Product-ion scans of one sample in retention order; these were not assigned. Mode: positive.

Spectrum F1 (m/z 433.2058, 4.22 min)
over 70%: 433.207 | 30 to 70%: 227.129 | 10 to 30%: 99.044	147.082	147.126	153.131	155.068	156.077	327.972	329.039	360.258	389.180	401.203	413.204

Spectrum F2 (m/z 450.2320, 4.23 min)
over 70%: 433.201 | 30 to 70%: 155.071	173.081	221.140	251.144	293.173	308.980	391.216	434.210	450.232 | 10 to 30%: 161.020	216.085	253.056	394.143

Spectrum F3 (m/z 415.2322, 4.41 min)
over 70%: 415.236 | 30 to 70%: 135.006	179.065	189.139	199.131	221.099	295.194	373.193	379.137	381.217	413.267 | 10 to 30%: 325.975	331.177	413.202

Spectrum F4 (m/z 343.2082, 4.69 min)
over 70%: 343.209 | 30 to 70%: 240.231 | 10 to 30%: 140.072	203.111	205.968	239.082	252.124	263.201	265.103	283.101	305.034	341.134	341.194	341.303

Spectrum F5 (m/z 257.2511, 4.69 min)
over 70%: 257.249 | 30 to 70%: 103.071	156.036	193.120	195.144	226.123	239.153	241.166 | 10 to 30%: 212.262	219.207	255.157

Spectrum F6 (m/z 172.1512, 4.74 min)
over 70%: 86.977	100.085	112.030	113.023	115.033	130.019	146.996 | 30 to 70%: 96.940	111.043	127.957	128.985	138.977	139.987	142.119

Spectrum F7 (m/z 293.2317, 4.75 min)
over 70%: 160.136 | 30 to 70%: 98.102	102.865	114.092	125.103	225.076	254.915	255.233	256.299	263.014	271.918	273.088	273.213	277.210

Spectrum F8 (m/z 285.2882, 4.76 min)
over 70%: 240.233	285.289 | 10 to 30%: 96.940	106.087	114.087	190.834	191.180	195.940	199.165	226.054	241.002	243.971	248.314	265.259

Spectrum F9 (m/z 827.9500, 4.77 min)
over 70%: 825.969 | 30 to 70%: 163.064	300.194	491.894	592.031	595.334	610.914	634.357	659.907	823.679	825.900	826.240	827.952 | 10 to 30%: 808.505

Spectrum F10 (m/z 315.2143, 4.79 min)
over 70%: 305.138 | 30 to 70%: 164.069	188.114	226.886	255.182	257.205	273.160	295.242	295.998	299.039	313.112	313.140	313.203	313.281

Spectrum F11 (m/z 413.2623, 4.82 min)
over 70%: 413.264 | 30 to 70%: 285.160	298.974 | 10 to 30%: 145.108	222.065	225.067	273.147	285.281	295.242	309.201	351.197	393.203	411.218	411.352

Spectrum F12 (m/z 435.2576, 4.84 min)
over 70%: 433.254 | 30 to 70%: 133.082	211.187	230.809	244.263	253.116	264.892	265.881	316.912	317.128	357.002	378.203	391.914	396.323

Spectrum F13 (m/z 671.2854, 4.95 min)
over 70%: 671.292 | 10 to 30%: 163.120	171.150	321.931	614.234	627.269 | up to 10%: 133.092	332.195	365.140	417.140	435.236	461.286	510.085	669.409

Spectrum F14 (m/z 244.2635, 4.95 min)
over 70%: 244.263 | 30 to 70%: 221.019 | 10 to 30%: 166.942	170.975	184.036	184.098	189.144	201.113 | up to 10%: 146.015	168.212

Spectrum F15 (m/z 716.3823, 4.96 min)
over 70%: 177.054	301.190	506.800	525.919	534.921	590.352	654.830	674.387	675.007 | 30 to 70%: 79.992	229.113	295.173	351.212	440.901

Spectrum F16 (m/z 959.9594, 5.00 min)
over 70%: 959.963 | 30 to 70%: 164.996	325.174	327.871	335.147	355.046	399.145	441.324	482.525	532.356	574.871	644.876	654.407	731.998

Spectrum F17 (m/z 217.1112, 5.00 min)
over 70%: 147.991	173.094	174.998	177.007	182.987	215.247 | 30 to 70%: 105.006	155.076	215.060

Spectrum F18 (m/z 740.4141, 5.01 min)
over 70%: 740.418 | 30 to 70%: 107.067	140.988	171.139	340.212	486.151	565.258	571.198	622.320	711.118	713.216	725.471	737.576	737.933

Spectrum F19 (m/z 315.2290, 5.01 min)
over 70%: 315.227 | 10 to 30%: 211.161	227.081	242.872	247.083	254.007	267.773	273.055	276.936	277.214	278.316	280.935	295.228	296.228

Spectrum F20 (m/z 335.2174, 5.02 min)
over 70%: 335.217 | 10 to 30%: 133.988	158.046	189.048	199.955	241.067	243.005	245.001	246.271	259.094	301.675	321.977	333.159	333.204

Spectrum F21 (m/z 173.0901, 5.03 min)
over 70%: 132.007	138.122	140.042	171.069 | 30 to 70%: 115.057	128.986	130.006	146.996	158.114	171.100 | 10 to 30%: 156.021

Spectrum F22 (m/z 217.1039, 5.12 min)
over 70%: 217.105 | 30 to 70%: 130.009 | 10 to 30%: 128.988	131.886	161.002	215.054	215.095 | up to 10%: 215.174

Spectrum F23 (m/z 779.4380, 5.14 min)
over 70%: 779.443 | 30 to 70%: 102.066	256.962	363.203	444.901	532.278	587.995	591.112	634.914	687.896	733.286	734.369	745.179	756.231

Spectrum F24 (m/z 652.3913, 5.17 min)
over 70%: 128.950	133.104	223.092	445.795	462.654	650.092	652.383 | 30 to 70%: 221.138	300.935	353.203	499.857	501.064	649.357	649.975

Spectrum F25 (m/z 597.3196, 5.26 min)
over 70%: 597.323 | 10 to 30%: 128.113	196.121	270.977	289.969	357.156	381.939	489.971	499.933	519.504	534.180	536.312	587.001	595.357

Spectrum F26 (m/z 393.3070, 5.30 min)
over 70%: 393.310 | 10 to 30%: 107.016	126.055	211.028	259.094	268.264	268.293	269.267	277.881	291.968	309.110	349.317	370.207	376.197

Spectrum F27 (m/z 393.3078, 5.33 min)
over 70%: 393.307 | 10 to 30%: 290.248 | up to 10%: 137.029	149.028	154.934	167.038	206.157	230.737	243.179	268.272	315.939	322.049	331.260	335.307

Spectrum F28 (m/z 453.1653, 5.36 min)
over 70%: 453.171 | 10 to 30%: 107.967	165.065	216.226	241.033	245.135	285.910	291.122	298.936	313.214	322.320	365.977	368.972	413.285

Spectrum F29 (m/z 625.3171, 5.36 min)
over 70%: 625.315 | 10 to 30%: 111.076	135.001	137.067	337.234	349.190	410.775	429.188	514.310	521.152	572.111	599.478	622.365	622.841

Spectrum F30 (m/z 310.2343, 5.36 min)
over 70%: 310.237 | 10 to 30%: 107.090	109.101	189.021	212.169	221.090	248.728	252.126	254.080	258.121	268.255	291.204	293.194	308.309

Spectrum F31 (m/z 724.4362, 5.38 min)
over 70%: 437.191 | 30 to 70%: 438.191 | 10 to 30%: 155.984	257.962	299.745	311.132	320.900	349.071	349.187	388.157	437.140	439.211	496.065	528.895

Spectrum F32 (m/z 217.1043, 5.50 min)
over 70%: 217.104 | 10 to 30%: 111.879	163.112	188.127	189.141	193.845	214.920	215.087 | up to 10%: 108.848	215.145

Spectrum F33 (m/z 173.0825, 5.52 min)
over 70%: 115.037	130.008	132.002	141.953	154.966 | 30 to 70%: 158.923	171.105

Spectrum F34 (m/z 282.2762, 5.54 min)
over 70%: 282.274 | 30 to 70%: 110.124	123.119	177.020	217.149	218.038	233.988	247.243	252.262	256.066	264.267	265.213	280.088 | 10 to 30%: 108.995

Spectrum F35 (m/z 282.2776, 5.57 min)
over 70%: 282.277 | 30 to 70%: 97.066	104.047	125.083	158.199	161.981	211.069	223.098	224.009	247.240	253.281	265.288 | 10 to 30%: 149.136	181.167

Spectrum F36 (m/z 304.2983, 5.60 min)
over 70%: 304.299 | 30 to 70%: 136.113	260.152	265.132 | 10 to 30%: 119.085	131.017	132.983	142.020	189.073	196.972	241.021	247.171	249.919	285.291

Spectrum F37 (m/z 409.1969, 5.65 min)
over 70%: 409.198 | 30 to 70%: 407.173 | 10 to 30%: 138.930	171.144	210.841	251.164	259.239	274.086	311.129	325.110	333.310	357.085	371.177	399.710

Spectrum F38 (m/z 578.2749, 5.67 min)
over 70%: 311.124 | 30 to 70%: 312.127 | 10 to 30%: 196.980	206.883	297.188	311.083	313.207	320.230	362.961	421.272	477.284	534.383	535.999	574.418

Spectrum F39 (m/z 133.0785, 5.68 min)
over 70%: 133.077 | 10 to 30%: 110.036	113.966	114.108	121.161 | up to 10%: 91.043	116.105	118.058

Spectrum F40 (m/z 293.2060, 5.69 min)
over 70%: 160.136 | 30 to 70%: 153.087	161.141	237.183	257.192	267.077	273.213	291.159 | 10 to 30%: 270.136

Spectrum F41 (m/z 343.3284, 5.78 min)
over 70%: 343.332 | 30 to 70%: 282.278 | 10 to 30%: 164.090	255.223	265.087	273.055	283.144	291.261	307.269	312.165	326.300 | up to 10%: 283.113	284.339	319.233

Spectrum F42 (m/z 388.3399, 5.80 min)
over 70%: 388.336 | 30 to 70%: 194.896	269.252	270.250	305.096 | 10 to 30%: 174.030	221.191	293.034	298.950	299.167	329.238	349.198	370.257	370.345

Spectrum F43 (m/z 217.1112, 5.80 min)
over 70%: 97.925	195.116	215.051	215.150 | 30 to 70%: 174.995	177.953

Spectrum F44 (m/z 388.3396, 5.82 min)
over 70%: 388.340 | 30 to 70%: 190.952	210.855	251.053	269.250	270.244 | 10 to 30%: 138.869	149.023	271.267	299.077	305.197	373.119	386.257	386.359

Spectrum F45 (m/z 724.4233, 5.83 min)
over 70%: 724.423 | 30 to 70%: 179.115	349.179	464.107	565.121	721.418	722.443 | 10 to 30%: 135.003	375.210	416.234	531.447	542.316	668.544	680.089

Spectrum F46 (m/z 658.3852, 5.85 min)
over 70%: 658.382 | 30 to 70%: 107.092	227.195	238.107	239.158	243.120	361.112	412.078	557.309	571.069	617.929	638.861	655.278	655.378

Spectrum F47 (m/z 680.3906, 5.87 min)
over 70%: 680.389 | 10 to 30%: 134.089	173.084	227.196	285.166	303.197	324.052	411.953	578.316	583.361	627.912	677.358	677.404	677.913

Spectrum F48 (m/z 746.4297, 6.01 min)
over 70%: 746.435 | 10 to 30%: 227.132	227.199	241.188	548.119	599.360	616.337	641.827	671.021	675.084	680.898	714.412	743.421	744.412

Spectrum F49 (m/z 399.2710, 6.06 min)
over 70%: 296.293	399.270 | 30 to 70%: 357.148 | 10 to 30%: 207.043	227.057	231.084	297.308	337.125	349.146	356.160	379.318	382.301	397.223	397.322

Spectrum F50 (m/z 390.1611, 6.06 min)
over 70%: 349.134 | 30 to 70%: 367.148 | 10 to 30%: 162.135	223.137	225.160	243.164	269.237	333.153	351.134	359.092	374.174	382.718	388.219	388.253

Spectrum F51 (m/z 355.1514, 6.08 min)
over 70%: 355.153 | 10 to 30%: 313.182	313.290	353.362 | up to 10%: 99.021	106.011	225.139	253.829	287.961	290.094	314.203	332.311	338.170	338.342

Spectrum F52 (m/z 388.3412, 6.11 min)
over 70%: 388.341 | 10 to 30%: 93.944	114.094	132.105	142.065	167.034	225.160	228.060	270.061	307.084	314.137	339.225	349.133	372.240

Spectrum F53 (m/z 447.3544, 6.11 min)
over 70%: 447.356 | 30 to 70%: 144.992	200.780	223.092	252.158	257.182	273.117	344.284	445.178	445.311 | 10 to 30%: 115.033	157.000	236.978	365.143

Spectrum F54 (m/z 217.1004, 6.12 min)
over 70%: 112.993	134.121	174.992 | 30 to 70%: 87.038	117.076	127.150	147.077	211.202

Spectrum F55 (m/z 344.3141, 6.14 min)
over 70%: 163.075 | 30 to 70%: 344.319 | 10 to 30%: 88.075	105.038	163.145	191.866	209.193	257.112	277.171	290.070	302.962	317.210	327.205	342.311

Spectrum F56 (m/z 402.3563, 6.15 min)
over 70%: 402.355 | 30 to 70%: 283.263 | up to 10%: 119.037	171.100	259.844	284.269	297.304	303.676	315.083	323.235	357.171	358.707	366.003	400.342

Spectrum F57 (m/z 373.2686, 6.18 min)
over 70%: 333.149 | 30 to 70%: 136.057	268.259	280.228	281.989	282.284	288.196	290.213	297.232	297.967	325.213	353.268	371.152	371.741

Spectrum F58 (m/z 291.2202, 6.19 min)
over 70%: 142.122	160.131 | 30 to 70%: 99.019	130.127	146.123	169.153	215.127	233.161	273.209	274.234	289.095	289.261 | 10 to 30%: 272.263	289.132

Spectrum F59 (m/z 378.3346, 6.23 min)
over 70%: 297.244 | 30 to 70%: 298.241 | 10 to 30%: 79.053	251.934	254.991	295.224	299.252	309.274	319.176	319.223	341.284	356.220 | up to 10%: 376.247	376.286

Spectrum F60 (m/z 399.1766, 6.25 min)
over 70%: 399.177 | 30 to 70%: 283.260 | up to 10%: 95.086	122.938	142.949	161.847	165.190	183.084	250.940	257.249	260.229	327.205	357.145	358.195

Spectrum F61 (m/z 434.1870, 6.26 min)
over 70%: 393.160 | 30 to 70%: 225.156	226.149	241.144	365.132	394.173 | 10 to 30%: 223.132	236.204	243.164	267.158	269.192	313.221	366.137	432.385

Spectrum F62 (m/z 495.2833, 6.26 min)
over 70%: 177.039	193.156	207.786	217.105	241.005	280.141	284.827	313.182	374.443	413.120	414.109	455.185	484.297	493.312

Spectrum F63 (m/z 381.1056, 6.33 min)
over 70%: 381.110 | 10 to 30%: 109.028	145.098	199.142	201.195	259.299	277.228	287.031	289.244	298.245	298.269	320.932	327.262	353.667

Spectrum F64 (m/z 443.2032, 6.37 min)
over 70%: 443.203 | up to 10%: 142.938	183.181	187.895	233.195	295.344	307.876	309.250	325.167	399.240	407.225	407.727	434.996	441.332

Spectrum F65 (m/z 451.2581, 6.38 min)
over 70%: 451.260 | 10 to 30%: 185.142	219.112	227.196	293.197	323.239	357.228	366.129	373.196	393.215	396.014	406.221	437.190	449.280

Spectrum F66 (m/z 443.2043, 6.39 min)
over 70%: 443.206 | up to 10%: 106.077	142.939	183.179	186.950	204.261	243.021	282.903	340.245	340.877	391.107	407.249	408.254	441.192

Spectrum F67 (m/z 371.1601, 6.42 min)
over 70%: 283.265	368.348	369.353	371.164 | 30 to 70%: 125.101	226.961	228.987	350.344	351.343	369.167 | 10 to 30%: 133.086	163.151	369.224	369.289

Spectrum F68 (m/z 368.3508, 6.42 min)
over 70%: 368.354 | 30 to 70%: 327.196 | 10 to 30%: 137.134	155.063	209.194	259.091	268.213	295.198	326.183	333.298	339.332	345.213	350.341	366.126

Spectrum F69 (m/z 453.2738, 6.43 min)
over 70%: 453.278 | 30 to 70%: 316.891	320.191	371.160	374.162	418.275	451.235	451.324 | 10 to 30%: 189.087	228.195	274.161	370.170	413.267	432.195

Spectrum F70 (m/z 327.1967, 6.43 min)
over 70%: 285.276 | 30 to 70%: 120.003	121.100	235.113	285.167	285.217	295.317	325.196	325.321	327.201 | 10 to 30%: 153.001	160.130	249.247	311.325

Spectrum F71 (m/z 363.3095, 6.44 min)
over 70%: 257.246 | 30 to 70%: 107.073	177.111	195.123	226.958	232.072	294.227	301.129	301.153	327.201	361.154 | 10 to 30%: 213.150	319.283	361.230

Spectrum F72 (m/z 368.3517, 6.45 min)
over 70%: 368.350 | 10 to 30%: 95.088	106.977	124.119	128.133	138.007	239.143	249.146	310.311	327.198	349.261	357.251	359.413	366.267

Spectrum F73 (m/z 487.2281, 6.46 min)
over 70%: 487.231 | 10 to 30%: 151.107	189.097	194.905	217.152	223.104	253.208	365.141	366.148	372.159	406.254	410.318	445.151	485.278

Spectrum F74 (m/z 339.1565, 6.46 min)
over 70%: 339.157 | 30 to 70%: 301.143 | 10 to 30%: 142.939 | up to 10%: 129.065	213.193	221.111	225.017	252.987	257.163	290.983	324.331	334.998	337.099	337.242

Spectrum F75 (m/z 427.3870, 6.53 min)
over 70%: 324.326 | 30 to 70%: 427.387 | 10 to 30%: 325.328 | up to 10%: 249.221	289.925	317.759	317.862	324.173	325.289	326.323	328.660	337.226	379.237	406.193

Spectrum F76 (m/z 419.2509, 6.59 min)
over 70%: 417.378 | 30 to 70%: 151.883	154.937	191.043	194.888	242.252	285.271	297.270	335.198	362.024	381.850	392.056	416.376	417.294

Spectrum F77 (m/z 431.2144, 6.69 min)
over 70%: 431.219 | 30 to 70%: 309.278 | 10 to 30%: 129.991	193.942	217.084	276.916	311.287	331.224	366.224	368.975	380.653	390.902	407.205	429.313

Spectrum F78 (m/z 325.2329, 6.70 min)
over 70%: 325.235 | 30 to 70%: 109.105	111.120	120.975	206.199	285.278	289.884	304.283	323.121	323.200	323.264 | 10 to 30%: 114.843

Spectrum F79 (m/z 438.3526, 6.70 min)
over 70%: 438.351 | 10 to 30%: 166.089	193.133	251.959	304.158	325.257	354.072	356.288	381.862	403.303	406.715	419.211	419.851	436.371

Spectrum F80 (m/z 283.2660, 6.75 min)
over 70%: 107.088	135.121	177.163	211.205	219.988	247.240	283.268 | 30 to 70%: 119.150	139.113	221.105	241.058	243.244	265.246 | 10 to 30%: 119.107

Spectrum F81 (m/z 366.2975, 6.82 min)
over 70%: 366.294 | 30 to 70%: 101.951	323.346 | 10 to 30%: 147.019	167.076	187.151	314.158	319.180	322.895	325.159	327.211	328.191	356.194	364.295

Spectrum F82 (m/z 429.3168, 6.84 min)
over 70%: 429.317 | 30 to 70%: 311.293 | up to 10%: 158.961	165.969	214.899	244.083	311.114	312.298	313.298	329.195	354.052	385.177	386.188	427.197

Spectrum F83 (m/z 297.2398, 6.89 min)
over 70%: 297.239 | 10 to 30%: 235.247	241.126	253.097 | up to 10%: 118.077	139.117	190.076	236.103	237.993	257.252	277.221	281.245	281.712	295.197

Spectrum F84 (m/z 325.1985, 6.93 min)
over 70%: 325.199 | 10 to 30%: 134.140	139.999	145.105	188.840	214.095	219.832	267.181	285.278	286.280	311.852	323.279 | up to 10%: 194.960	235.037

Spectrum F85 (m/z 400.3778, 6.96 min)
over 70%: 311.294	400.379 | 30 to 70%: 312.295 | 10 to 30%: 180.003	249.941	250.817	299.973	310.304	317.231	332.946	335.180	339.156	361.192	363.101

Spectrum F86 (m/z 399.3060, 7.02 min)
over 70%: 399.304 | 10 to 30%: 111.049	133.992	155.110	240.885	311.290	312.300	339.269	374.216	393.211	397.334 | up to 10%: 109.103	329.322	387.334

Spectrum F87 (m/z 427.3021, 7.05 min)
over 70%: 427.303 | up to 10%: 167.143	191.095	249.938	303.936	311.287	312.299	337.735	357.032	357.687	366.301	397.679	425.290	425.383

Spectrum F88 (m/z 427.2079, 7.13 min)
over 70%: 427.210 | 10 to 30%: 97.068	115.069	142.944	195.066	222.267	227.066	288.935	340.025	343.118	357.145	385.175	425.276	425.305

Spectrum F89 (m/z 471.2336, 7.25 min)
over 70%: 471.235 | 10 to 30%: 168.109	226.952	269.953	292.904	356.915	411.352 | up to 10%: 147.090	178.793	303.235	385.245	433.726	435.261	469.378

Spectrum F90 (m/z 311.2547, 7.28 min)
over 70%: 311.255 | 10 to 30%: 118.084	150.066	188.900	225.151	227.066	267.796	290.776	291.190	298.341	299.335	303.225	309.137	309.173

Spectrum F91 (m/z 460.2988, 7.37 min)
over 70%: 460.296 | 30 to 70%: 458.337 | 10 to 30%: 102.070	106.077	130.066	293.166	339.315	340.337	414.259	416.892	450.307	457.323	457.355	458.422

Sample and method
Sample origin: Homo sapiens
Mass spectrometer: maXis
Study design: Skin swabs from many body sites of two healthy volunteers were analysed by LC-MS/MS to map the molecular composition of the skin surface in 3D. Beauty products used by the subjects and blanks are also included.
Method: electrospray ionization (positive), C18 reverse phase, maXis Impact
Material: skin swab
Clinical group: healthy
Extract: ethanol-water (1:1)
Project: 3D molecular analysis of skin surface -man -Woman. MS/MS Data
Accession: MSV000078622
